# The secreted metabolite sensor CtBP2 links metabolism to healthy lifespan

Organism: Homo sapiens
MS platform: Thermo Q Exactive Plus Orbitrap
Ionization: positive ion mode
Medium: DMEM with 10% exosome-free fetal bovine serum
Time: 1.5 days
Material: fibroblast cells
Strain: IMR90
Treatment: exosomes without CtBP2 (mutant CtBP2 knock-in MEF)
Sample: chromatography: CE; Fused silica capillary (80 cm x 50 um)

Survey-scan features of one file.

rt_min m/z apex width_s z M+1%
3.30 126.921 6.1e4 6 - -
3.30 239.068 3.6e4 15 - -
3.30 227.068 3.6e4 16 - -
3.30 296.841 1.7e4 5 - -
3.31 73.330 2.9e4 5 - -
3.31 213.052 2.6e4 16 - -
3.31 197.057 2.4e4 15 - -
3.31 94.930 2.3e4 6 - -
3.31 225.052 1.5e4 14 - -
3.31 101.000 1.5e4 12 - -
3.32 745.943 2.1e4 5 1 13
3.32 209.057 1.2e4 13 - -
3.32 158.040 1.9e4 6 - -
3.34 156.042 1.4e5 10 - -
3.34 164.984 4.5e4 2 - -
3.34 224.128 2.3e4 50 - -
3.34 267.099 1.2e4 13 1 13
3.35 73.330 3.7e4 10 - -
3.38 167.013 1.9e4 4 - -
3.38 69.113 1.5e4 3 - -
3.43 167.013 2.3e4 5 - -
3.45 65.060 1.2e5 5 - -
3.49 88.095 7.9e4 2 - -
3.49 204.170 3.9e4 3 1 10
3.49 70.065 2.1e4 2 - -
3.50 167.013 3.4e4 3 - -
3.50 129.138 2.4e4 2 - -
3.50 102.617 1.9e4 2 - -
3.52 170.980 1.3e4 3 - -
3.52 290.847 3.0e4 2 - -
3.52 132.958 2.8e4 4 - -
3.52 206.886 2.1e4 3 - -
3.53 146.165 1.4e5 2 - -
3.54 147.168 5.4e4 2 - -
3.54 129.138 2.1e4 2 - -
3.59 73.330 1.7e4 4 - -
3.63 73.065 5.0e4 29 - -
3.65 141.091 1.3e4 3 - -
3.68 122.924 2.2e4 2 - -
3.68 132.958 2.1e4 8 - -
3.69 72.081 1.4e5 2 - -
3.69 710.128 1.2e5 2 1 17
3.69 206.186 1.5e4 2 - -
3.69 90.111 1.3e4 2 - -
3.71 87.092 4.2e4 6 - -
3.71 141.091 1.3e4 3 - -
3.78 132.958 1.7e4 5 - -
3.79 118.086 1.0e5 7 - -
3.79 87.080 4.0e4 53 1 8
3.80 69.113 3.9e4 26 - -
3.82 141.091 1.5e4 7 - -
3.82 113.060 1.3e4 30 - -
3.83 74.096 5.8e4 49 1 6
3.83 88.112 3.2e4 16 - -
3.84 168.979 5.9e4 2 - -
3.84 167.013 3.0e4 7 - -
3.84 182.995 1.7e4 2 - -
3.84 160.990 1.6e4 19 - -
3.84 146.974 1.6e4 58 - -
3.84 180.979 1.4e4 15 - -
3.84 170.980 1.3e4 2 - -
3.84 196.974 1.2e4 2 - -
3.86 73.330 2.2e4 4 - -
3.86 122.924 1.8e4 3 - -
3.88 84.960 2.4e4 44 - -
3.89 167.013 2.9e4 3 - -
3.89 141.091 1.3e4 5 - -
3.90 103.123 1.2e4 3 - -
3.91 201.112 1.7e4 57 - -
3.93 132.958 1.5e4 3 - -
3.95 77.023 1.7e4 57 - -
3.95 113.060 1.2e4 4 - -
3.96 65.060 1.3e5 4 - -
3.96 141.091 1.4e4 11 1 11
3.97 157.086 1.3e4 26 - -
4.00 132.958 2.1e4 6 - -
4.01 391.283 2.6e4 58 - -
4.02 118.086 1.0e5 6 - -
4.02 205.143 1.5e4 57 - -
4.02 113.060 1.2e4 9 - -
4.03 69.113 4.2e4 11 - -
4.03 111.011 1.4e4 40 - -
4.06 61.028 1.1e5 4 - -
4.06 102.970 7.0e4 2 - -
4.07 163.027 3.3e4 2 - -
4.08 143.997 8.7e4 2 - -
4.08 125.986 5.9e4 2 - -
4.08 195.017 5.0e4 2 - -
4.08 113.036 3.7e4 2 - -
4.08 198.958 3.7e4 2 - -
4.08 106.963 3.4e4 2 - -
4.08 162.007 3.0e4 2 - -
4.08 100.028 3.0e4 2 - -
4.08 179.022 2.7e4 2 - -
4.08 168.990 2.7e4 2 - -
4.08 157.000 2.5e4 2 - -
4.08 184.995 2.5e4 2 - -
4.08 147.992 2.3e4 2 - -
4.08 124.973 2.3e4 2 - -
4.08 144.981 2.2e4 2 - -
4.08 207.017 2.0e4 2 - -
4.08 177.007 1.8e4 2 - -
4.08 92.950 1.8e4 2 - -
4.08 199.012 1.6e4 2 - -
4.08 178.964 1.6e4 3 - -
4.08 121.033 1.5e4 2 - -
4.08 192.018 1.4e4 2 - -
4.08 181.038 1.4e4 2 - -
4.09 184.997 4.4e4 2 - -
4.09 183.017 3.6e4 2 - -
4.09 211.012 1.9e4 3 - -
4.09 163.976 1.6e4 3 - -
4.09 118.942 1.3e4 3 - -
4.09 104.963 1.2e4 3 - -
4.09 102.007 1.2e4 2 - -
4.09 168.979 5.4e4 5 1 7
4.09 181.987 4.1e4 58 - -
4.09 136.953 2.4e4 6 - -
4.09 191.972 1.6e4 8 - -
4.09 182.958 1.5e4 6 - -
4.09 83.085 1.3e4 67 - -
4.12 115.075 1.6e4 49 - -
4.15 141.091 1.5e4 6 1 10
4.16 84.960 4.9e4 8 - -
4.16 167.013 2.8e4 7 - -
4.19 118.086 1.1e5 10 - -
4.20 65.060 1.2e5 3 - -
4.21 196.974 1.3e4 7 - -
4.21 184.995 1.2e4 4 - -
4.22 218.186 3.9e4 2 - -
4.22 167.013 3.0e4 7 1 4
4.22 109.597 2.4e4 2 - -
4.22 113.060 1.3e4 5 - -
4.22 623.032 1.0e5 52 1 15
4.23 69.113 4.6e4 12 - -
4.25 215.128 1.9e4 53 - -
4.25 157.086 1.3e4 12 - -
4.26 141.091 1.6e4 6 - -
4.26 218.139 1.5e4 12 - -
4.26 169.086 1.2e4 3 - -
4.26 113.060 1.1e4 4 - -
4.27 132.958 2.0e4 6 - -
4.27 101.060 1.4e4 53 - -
4.27 111.011 1.3e4 12 - -
4.28 180.979 1.9e4 6 - -
4.28 182.995 1.6e4 6 - -
4.29 177.134 8.8e4 2 - -
4.30 600.882 5.9e4 2 - -
4.30 711.997 4.1e4 3 1 17
4.30 838.836 3.9e4 2 - -
4.30 211.094 3.5e4 5 1 10
4.30 159.967 2.3e4 3 - -
4.30 804.843 2.2e4 2 - -
4.30 157.083 2.0e4 5 - -
4.30 128.953 1.7e4 3 - -
4.30 872.830 1.6e4 2 - -
4.30 465.409 1.4e4 2 - -
4.30 141.088 1.4e4 5 - -
4.30 567.390 1.3e4 2 - -
4.30 635.377 1.2e4 2 2 92
4.31 223.094 3.2e4 5 1 12
4.31 197.078 2.7e4 5 1 14
4.31 413.266 1.5e4 5 1 24
4.31 378.899 1.5e4 3 - -
4.31 71.555 1.5e4 3 - -
4.31 193.083 1.3e4 5 - -
4.31 183.063 1.3e4 5 - -
4.31 115.036 1.2e4 5 - -
4.32 85.026 1.3e5 4 1 3
4.32 667.086 1.1e5 5 1 16
4.32 140.068 8.1e4 4 1 5
4.32 181.083 2.9e4 5 - -
4.32 237.109 2.7e4 5 1 14
4.32 425.214 1.4e4 4 1 27
4.32 209.078 1.3e4 5 - -
4.33 242.925 3.7e4 4 - -
4.33 117.016 3.0e4 5 - -
4.33 310.912 1.6e4 3 - -
4.35 156.042 1.6e4 3 - -
4.37 161.066 9.5e4 2 - -
4.37 148.017 8.0e4 3 - -
4.37 132.019 6.9e4 3 - -
4.37 147.050 6.8e4 2 - -
4.37 160.992 6.3e4 3 - -
4.37 145.034 3.8e4 3 - -
4.37 101.020 2.6e4 3 - -
4.37 115.991 2.4e4 2 - -
4.37 173.065 2.3e4 2 - -
4.37 111.010 2.3e4 3 - -
4.37 129.003 2.2e4 2 - -
4.37 120.017 2.1e4 4 - -
4.37 175.045 1.9e4 4 - -
4.37 690.002 1.9e4 3 - -
4.37 248.994 1.3e4 3 - -
4.38 304.969 1.3e5 3 - -
4.38 263.009 1.3e5 3 1 15
4.38 115.988 1.1e5 3 - -
4.38 116.985 1.1e5 3 - -
4.38 182.962 9.1e4 3 - -
4.38 122.020 8.5e4 3 - -
4.38 400.938 6.7e4 2 - -
4.38 182.980 5.7e4 5 - -
4.38 129.020 5.5e4 3 - -
4.38 91.024 5.2e4 3 - -
4.38 159.050 4.3e4 3 - -
4.38 236.994 3.9e4 3 - -
4.38 428.933 3.6e4 2 - -
4.38 132.014 3.4e4 4 1 18
4.38 161.029 3.3e4 4 - -
4.38 183.962 2.5e4 2 - -
4.38 194.056 2.0e4 3 - -
4.38 176.040 1.6e4 3 - -
4.39 193.055 1.4e5 4 1 6
4.39 346.979 1.4e5 2 - -
4.39 163.045 1.3e5 4 1 7
4.39 146.030 9.4e4 4 1 16
4.39 160.045 9.1e4 4 1 18
4.39 133.032 8.3e4 2 - -
4.39 277.025 8.0e4 3 1 22
4.39 150.030 7.4e4 4 1 10
4.39 360.995 5.7e4 2 - -
4.39 347.980 5.5e4 2 - -
4.39 414.954 5.0e4 2 - -
4.39 250.013 5.0e4 2 - -
4.39 132.958 4.1e4 5 - -
4.39 101.006 3.9e4 3 - -
4.39 122.003 3.7e4 3 - -
4.39 167.058 3.6e4 3 - -
4.39 116.142 3.5e4 3 - -
4.39 251.010 3.2e4 2 - -
4.39 174.025 3.1e4 3 - -
4.39 307.035 2.6e4 3 - -
4.39 133.038 2.1e4 3 - -
4.39 319.985 1.9e4 2 - -
4.39 133.030 1.8e4 4 - -
4.39 114.003 1.5e4 3 - -
4.39 203.076 1.5e4 3 - -
4.39 133.052 1.4e4 2 - -
4.39 140.721 1.4e4 3 - -
4.39 101.005 1.2e4 3 - -
4.39 264.949 1.2e4 4 - -
4.40 177.024 4.2e4 4 - -
4.40 196.996 4.1e4 4 - -
4.40 143.036 3.5e4 3 - -
4.40 180.041 2.5e4 3 - -
4.40 191.040 2.4e4 3 - -
4.40 109.034 2.0e4 5 - -
4.40 722.029 2.0e4 4 - -
4.40 73.013 1.6e4 3 - -
4.40 708.013 1.5e4 3 - -
4.41 87.080 4.3e4 78 - -
4.41 177.061 2.6e4 4 - -
4.41 69.113 2.2e4 6 - -
4.41 201.102 1.6e4 4 - -
4.41 141.031 1.2e4 4 - -
4.41 273.118 1.2e4 4 - -
4.41 179.003 7.5e4 2 - -
4.41 200.991 1.2e4 5 - -
4.42 653.071 1.2e4 9 - -
4.44 84.960 4.6e4 54 - -
4.44 156.042 4.6e4 2 - -
4.44 166.986 2.0e4 9 - -
4.44 73.330 1.9e4 8 - -
4.44 227.068 1.6e4 5 - -
4.44 239.068 1.4e4 5 - -
4.44 87.092 1.3e4 4 - -
4.44 243.099 1.3e4 3 - -
4.44 213.052 1.3e4 5 - -
4.44 253.083 1.2e4 6 - -
4.47 85.026 1.5e4 26 - -
4.51 132.998 1.5e4 2 - -
4.54 138.107 5.1e4 2 - -
4.55 168.979 7.2e4 2 - -
4.55 149.972 4.5e4 2 - -
4.55 132.958 3.3e4 5 - -
4.55 167.982 3.1e4 2 - -
4.55 136.953 2.7e4 2 - -
4.55 180.979 1.6e4 30 - -
4.55 148.973 1.5e4 4 - -
4.55 178.964 1.4e4 2 - -
4.55 182.958 1.3e4 7 - -
4.55 164.948 1.2e4 3 - -
4.55 135.956 1.2e4 2 - -
4.56 160.960 1.0e5 2 1 14
4.56 172.978 4.1e4 2 1 6
4.56 176.973 3.8e4 2 - -
4.56 140.952 2.7e4 2 - -
4.56 178.970 2.4e4 2 - -
4.56 142.949 1.5e4 2 - -
4.56 146.974 1.4e4 50 - -
4.56 180.969 1.3e4 2 - -
4.60 156.042 3.9e4 2 - -
4.60 170.980 2.1e4 3 - -
4.60 152.969 1.6e4 3 - -
4.60 184.995 1.5e4 3 - -
4.62 142.589 2.7e4 3 - -
4.62 152.111 1.7e4 3 - -
4.65 169.097 8.4e4 2 - -
4.65 189.134 2.5e4 2 - -
4.66 156.592 1.8e4 3 - -
4.66 132.958 1.3e4 3 - -
4.68 69.113 4.9e4 16 - -
4.69 161.128 8.8e4 2 - -
4.69 113.060 1.3e4 19 - -
4.70 132.958 2.1e4 12 - -
4.71 144.102 9.2e4 2 1 9
4.72 84.081 5.6e4 2 - -
4.72 147.071 3.5e4 2 - -
4.72 278.207 2.9e4 2 - -
4.72 156.592 2.7e4 3 2 13
4.72 81.068 2.6e4 2 - -
4.72 161.125 1.2e4 2 - -
4.72 101.107 1.2e4 2 - -
4.73 119.019 4.3e4 8 - -
4.73 199.084 3.7e4 2 - -
4.73 167.013 3.3e4 19 - -
4.73 163.144 3.3e4 3 1 6
4.73 147.149 1.1e5 3 1 7
4.73 131.154 3.4e4 3 1 12
4.75 156.042 2.2e4 4 1 7
4.75 73.330 1.2e4 5 - -
4.76 167.013 3.2e4 3 - -
4.78 137.029 1.3e5 3 - -
4.78 661.982 2.5e4 15 1 14
4.80 391.283 2.8e4 57 - -
4.83 215.128 1.9e4 56 - -
4.83 115.075 1.4e4 57 - -
4.84 167.013 3.2e4 4 - -
4.84 175.144 1.7e4 2 - -
4.84 99.044 1.2e4 15 - -
4.86 201.196 7.4e4 2 - -
4.86 113.060 1.3e4 18 - -
4.88 65.060 1.2e5 4 - -
4.92 132.958 2.0e4 3 - -
4.93 188.175 1.8e4 2 - -
4.97 118.086 1.2e5 13 1 6
4.99 118.086 1.1e5 13 1 6
4.99 132.958 2.3e4 5 - -
5.01 123.014 3.2e4 3 1 12
5.01 156.042 1.8e4 3 - -
5.02 137.029 8.8e4 3 - -
5.02 165.024 1.8e4 3 - -
5.03 73.065 5.1e4 107 - -
5.03 74.060 3.7e4 4 - -
5.03 151.045 3.0e4 3 1 13
5.05 65.060 1.2e5 13 - -
5.05 201.112 1.8e4 125 - -
5.05 111.011 1.4e4 56 - -
5.05 205.143 1.5e4 58 - -
5.06 141.091 1.6e4 56 - -
5.06 113.060 1.3e4 2 - -
5.09 69.113 4.9e4 23 - -
5.10 61.040 1.2e4 56 - -
5.11 202.629 1.9e4 3 2 15
5.12 133.059 1.5e5 3 - -
5.12 113.107 1.2e5 2 1 9
5.12 119.019 8.0e4 2 1 10
5.12 168.979 6.9e4 5 - -
5.12 151.045 6.7e4 2 1 14
5.12 123.014 6.1e4 2 - -
5.12 164.984 5.2e4 3 - -
5.12 151.009 4.9e4 2 1 11
5.12 122.071 4.6e4 2 - -
5.12 181.987 4.5e4 57 - -
5.12 165.024 3.6e4 2 - -
5.12 156.042 3.0e4 2 - -
5.12 105.003 2.5e4 2 - -
5.12 149.029 2.4e4 2 - -
5.12 194.117 2.1e4 57 - -
5.12 266.109 1.9e4 2 - -
5.12 170.980 1.9e4 8 - -
5.12 133.561 1.8e4 2 - -
5.12 182.995 1.8e4 4 - -
5.12 227.068 1.7e4 2 - -
5.12 196.974 1.5e4 8 - -
5.12 144.048 1.5e4 2 - -
5.12 191.972 1.5e4 8 - -
5.12 122.974 1.3e4 3 - -
5.12 182.958 1.3e4 10 - -
5.13 118.123 9.8e4 3 1 6
5.13 104.107 4.8e4 2 - -
5.13 111.092 3.3e4 2 - -
5.13 116.107 2.0e4 2 - -
5.13 102.091 1.7e4 2 - -
5.13 214.191 1.6e4 4 1 20
5.13 126.102 1.4e4 2 - -
5.14 150.099 1.7e4 2 - -
5.15 204.134 1.2e5 2 1 8
5.15 216.632 1.9e4 3 2 21
5.15 102.571 1.9e4 2 - -
5.18 195.621 1.6e4 2 - -
5.20 213.098 1.5e5 2 1 8
5.20 88.076 1.1e5 2 - -
5.20 709.096 2.5e4 2 - -
5.20 107.053 1.4e4 2 - -
5.20 157.086 1.3e4 56 - -
5.20 169.086 1.2e4 15 - -
5.21 69.113 4.4e4 4 - -
5.21 132.077 4.1e4 2 - -
5.21 132.958 2.3e4 4 - -
